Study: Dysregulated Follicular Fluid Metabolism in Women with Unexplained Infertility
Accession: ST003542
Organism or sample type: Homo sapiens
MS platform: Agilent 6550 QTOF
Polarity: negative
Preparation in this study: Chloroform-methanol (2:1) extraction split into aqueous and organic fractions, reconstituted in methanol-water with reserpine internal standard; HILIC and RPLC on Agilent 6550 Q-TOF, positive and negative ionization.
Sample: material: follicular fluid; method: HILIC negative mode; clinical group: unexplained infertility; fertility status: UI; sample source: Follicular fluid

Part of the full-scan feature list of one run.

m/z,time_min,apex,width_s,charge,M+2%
711.0183,1.99,1.1e3,82,-,-
755.0131,1.99,1.1e3,63,-,-
467.2931,2.07,1.6e3,52,-,-
731.0116,2.07,1.2e3,171,-,-
905.5175,2.14,1.6e3,23,-,-
532.9184,2.14,1.2e3,64,-,-
464.3074,2.23,1.7e3,74,-,-
188.9838,2.23,1.7e3,18,-,-
397.2188,2.23,1.5e3,18,-,-
812.5690,2.23,1.4e3,23,-,-
381.2262,2.23,1.3e3,131,-,-
860.5048,2.23,1.1e3,18,-,-
309.1149,2.23,8.9e2,37,-,-
243.0294,2.30,1.7e3,23,-,-
814.5085,2.30,1.3e3,18,-,-
781.5541,2.30,1.2e3,18,-,-
866.4553,2.37,1.4e3,28,-,-
604.2987,2.37,1.3e3,55,-,-
910.4417,2.37,1.0e3,23,-,-
797.0234,2.45,1.2e3,42,-,-
707.0141,2.45,8.3e2,42,-,-
496.4017,2.52,1.6e3,42,-,-
544.3140,2.52,1.3e3,82,-,-
533.4491,2.52,1.2e3,28,-,-
727.0131,2.52,9.2e2,28,-,-
514.2999,2.61,1.7e3,69,-,-
862.6406,2.61,1.5e3,37,-,-
423.3408,2.61,1.1e3,28,-,-
585.3476,2.61,9.4e2,37,-,-
793.0101,2.61,9.2e2,24,-,-
352.0810,2.68,1.3e3,19,-,-
256.2319,2.68,1.3e3,61,-,-
582.3127,2.68,1.2e3,60,-,-
450.3593,2.68,1.2e3,64,-,-
439.3356,2.68,1.1e3,81,-,-
603.0099,2.68,9.5e2,32,-,-
675.0100,2.68,8.6e2,69,-,-
112.0490,2.76,1.7e3,19,-,-
257.0675,2.76,1.4e3,23,-,-
533.3764,2.76,1.1e3,90,-,-
632.2525,2.76,1.0e3,47,-,-
779.0149,2.76,1.0e3,92,-,-
479.2795,2.76,1.0e3,28,-,-
787.0201,2.76,9.3e2,73,-,-
136.8883,2.76,9.2e2,72,-,-
592.2482,2.85,1.7e3,83,-,-
565.4392,2.85,1.7e3,142,-,-
598.2807,2.85,9.6e2,52,-,-
421.3248,2.92,1.5e3,101,-,-
466.3179,2.92,1.4e3,67,-,-
478.2862,2.92,1.3e3,69,-,-
584.4450,2.92,1.2e3,100,-,-
664.1814,2.92,1.1e3,52,-,-
492.3393,2.92,1.1e3,32,-,-
606.2236,2.99,1.6e3,76,-,-
862.4818,2.99,1.6e3,22,-,-
452.2714,2.99,9.4e2,58,-,-
751.0098,2.99,8.8e2,42,-,-
623.3339,3.07,1.0e3,37,-,-
467.2892,3.14,1.7e3,37,-,-
483.3083,3.14,1.0e3,64,-,-
650.2047,3.14,9.3e2,18,-,-
630.9541,3.22,1.3e3,32,-,-
706.1654,3.30,1.1e3,58,-,-
988.7594,3.30,1.1e3,28,-,-
546.4168,3.30,8.8e2,24,-,-
138.0166,3.30,8.1e2,30,-,-
553.4728,3.30,7.6e2,41,-,-
502.2641,3.39,1.3e3,64,-,-
329.2280,3.39,1.1e3,28,-,-
397.1579,3.39,1.0e3,23,-,-
585.3509,3.39,8.1e2,22,-,-
903.0208,3.46,1.1e3,44,-,-
949.0205,3.46,1.0e3,44,-,-
695.0075,3.46,9.7e2,50,-,-
691.0146,3.46,8.5e2,44,-,-
511.3921,3.54,1.2e3,50,-,-
108.8990,3.54,1.2e3,69,-,-
421.1485,3.54,1.1e3,37,-,-
653.0096,3.54,9.3e2,64,-,-
418.1173,3.60,1.4e3,86,-,-
509.3758,3.60,1.3e3,42,-,-
169.8300,3.60,1.1e3,93,-,-
202.0502,3.60,1.0e3,62,-,-
833.0240,3.60,9.0e2,22,-,-
641.0131,3.60,8.1e2,30,-,-
250.0353,3.66,1.6e3,171,-,-
346.0857,3.66,1.6e3,130,-,-
414.1400,3.66,1.3e3,61,-,-
811.0223,3.66,1.2e3,48,-,-
388.1257,3.66,1.2e3,50,-,-
168.8324,3.66,1.2e3,78,-,-
316.0571,3.66,1.1e3,53,-,-
137.0283,3.66,1.1e3,26,-,-
343.1043,3.66,1.1e3,27,-,-
492.3689,3.66,1.0e3,30,-,-
759.0103,3.66,9.9e2,30,-,-
167.8330,3.66,9.3e2,30,-,-
419.3101,3.66,8.2e2,20,-,-
291.0965,3.72,1.5e3,136,-,-
